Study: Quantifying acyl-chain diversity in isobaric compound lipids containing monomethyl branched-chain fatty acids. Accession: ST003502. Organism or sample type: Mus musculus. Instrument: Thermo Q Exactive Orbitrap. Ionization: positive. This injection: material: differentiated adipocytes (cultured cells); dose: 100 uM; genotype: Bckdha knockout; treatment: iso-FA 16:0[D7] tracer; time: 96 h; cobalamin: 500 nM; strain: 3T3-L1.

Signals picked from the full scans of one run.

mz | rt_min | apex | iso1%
781.5571 | 1.13 | 5.1e5 | -
810.5997 | 1.13 | 4.6e5 | -
796.7371 | 1.17 | 3.0e6 | 50
857.8280 | 1.17 | 2.8e6 | 58
855.8129 | 1.17 | 2.6e6 | 57
827.7817 | 1.17 | 2.5e6 | 51
758.5691 | 1.17 | 2.3e6 | 41
836.7690 | 1.17 | 2.0e6 | 50
834.7538 | 1.17 | 1.9e6 | 61
831.8113 | 1.17 | 1.9e6 | 43
734.5681 | 1.17 | 1.8e6 | 41
520.5085 | 1.17 | 1.7e6 | 37
780.5536 | 1.17 | 1.7e6 | 47
872.7691 | 1.17 | 1.6e6 | 52
902.8163 | 1.17 | 1.6e6 | 75
565.5662 | 1.17 | 1.5e6 | 41
904.8311 | 1.17 | 1.5e6 | 61
786.6006 | 1.17 | 1.5e6 | 51
782.5685 | 1.17 | 1.4e6 | 42
862.7848 | 1.17 | 1.4e6 | 55
844.7386 | 1.17 | 1.3e6 | 61
788.6157 | 1.17 | 1.3e6 | 52
808.5851 | 1.17 | 1.2e6 | 47
896.7684 | 1.17 | 1.2e6 | 61
808.7385 | 1.17 | 1.2e6 | 62
703.5743 | 1.17 | 1.2e6 | 41
537.5356 | 1.17 | 1.2e6 | 38
864.8003 | 1.17 | 1.1e6 | 54
766.6912 | 1.17 | 1.1e6 | 50
549.4874 | 1.17 | 1.1e6 | 39
883.8444 | 1.17 | 1.0e6 | 54
806.7230 | 1.17 | 1.0e6 | 58
894.7537 | 1.17 | 1.0e6 | 65
825.6940 | 1.17 | 9.9e5 | 51
790.6917 | 1.17 | 9.6e5 | 61
810.5995 | 1.17 | 9.5e5 | 42
870.7528 | 1.17 | 9.4e5 | 56
898.7830 | 1.17 | 8.7e5 | 53
868.7380 | 1.17 | 8.7e5 | 49
801.7667 | 1.17 | 8.7e5 | 61
827.7095 | 1.17 | 8.4e5 | 51
900.7998 | 1.17 | 7.9e5 | 80
853.7253 | 1.17 | 7.7e5 | 58
784.5838 | 1.17 | 7.7e5 | 49
730.5380 | 1.17 | 7.2e5 | 42
832.7385 | 1.17 | 6.9e5 | 55
551.5036 | 1.17 | 6.6e5 | 37
764.6756 | 1.17 | 6.6e5 | 47
890.8163 | 1.17 | 6.6e5 | 52
860.7696 | 1.17 | 6.4e5 | 69
922.7844 | 1.17 | 6.3e5 | 63
593.5976 | 1.17 | 6.3e5 | 47
806.5698 | 1.17 | 6.2e5 | 58
577.5188 | 1.17 | 6.1e5 | 31
885.8585 | 1.17 | 6.0e5 | 52
803.7817 | 1.17 | 5.8e5 | 55
768.7058 | 1.17 | 5.7e5 | 45
924.7995 | 1.17 | 5.3e5 | 61
741.6130 | 1.17 | 5.1e5 | 50
892.8316 | 1.17 | 5.0e5 | 63
547.4716 | 1.17 | 5.0e5 | 33
746.5684 | 1.17 | 5.0e5 | 47
851.7108 | 1.17 | 4.6e5 | 57
575.5029 | 1.17 | 4.6e5 | -
799.7509 | 1.17 | 4.5e5 | 58
638.6555 | 1.17 | 4.5e5 | 54
666.6865 | 1.17 | 4.3e5 | 43
855.7415 | 1.17 | 4.3e5 | 72
823.6787 | 1.17 | 4.3e5 | 59
888.8008 | 1.17 | 3.9e5 | 70
780.7065 | 1.17 | 3.9e5 | 65
836.8375 | 1.17 | 3.6e5 | 66
866.7233 | 1.17 | 3.6e5 | 65
869.6985 | 1.17 | 3.5e5 | 37
843.6824 | 1.17 | 3.4e5 | 47
812.6150 | 1.17 | 3.3e5 | -
892.7384 | 1.17 | 3.2e5 | 46
926.8147 | 1.17 | 3.2e5 | 46
930.8470 | 1.17 | 3.2e5 | 70
920.7696 | 1.17 | 3.2e5 | 53
634.4521 | 1.17 | 3.2e5 | -
590.4263 | 1.17 | 3.2e5 | 38
654.5664 | 1.17 | 3.2e5 | 54
682.5979 | 1.17 | 3.2e5 | 49
816.7078 | 1.17 | 3.1e5 | 41
738.6594 | 1.17 | 3.1e5 | 33
864.8694 | 1.17 | 3.1e5 | 44
732.5541 | 1.35 | 1.1e6 | 45
760.5852 | 1.35 | 9.7e5 | 45
758.5699 | 1.35 | 5.6e5 | 46
734.5692 | 1.35 | 4.5e5 | 41
780.5544 | 1.35 | 4.0e5 | 48
786.6011 | 1.35 | 3.7e5 | 44
782.5693 | 1.35 | 3.4e5 | 44
732.5546 | 1.44 | 2.6e6 | 43
760.5856 | 1.44 | 2.4e6 | 46
758.5704 | 1.44 | 1.5e6 | 42
818.7246 | 1.44 | 1.4e6 | 55
734.5691 | 1.44 | 1.2e6 | 38
794.7237 | 1.44 | 1.1e6 | 52
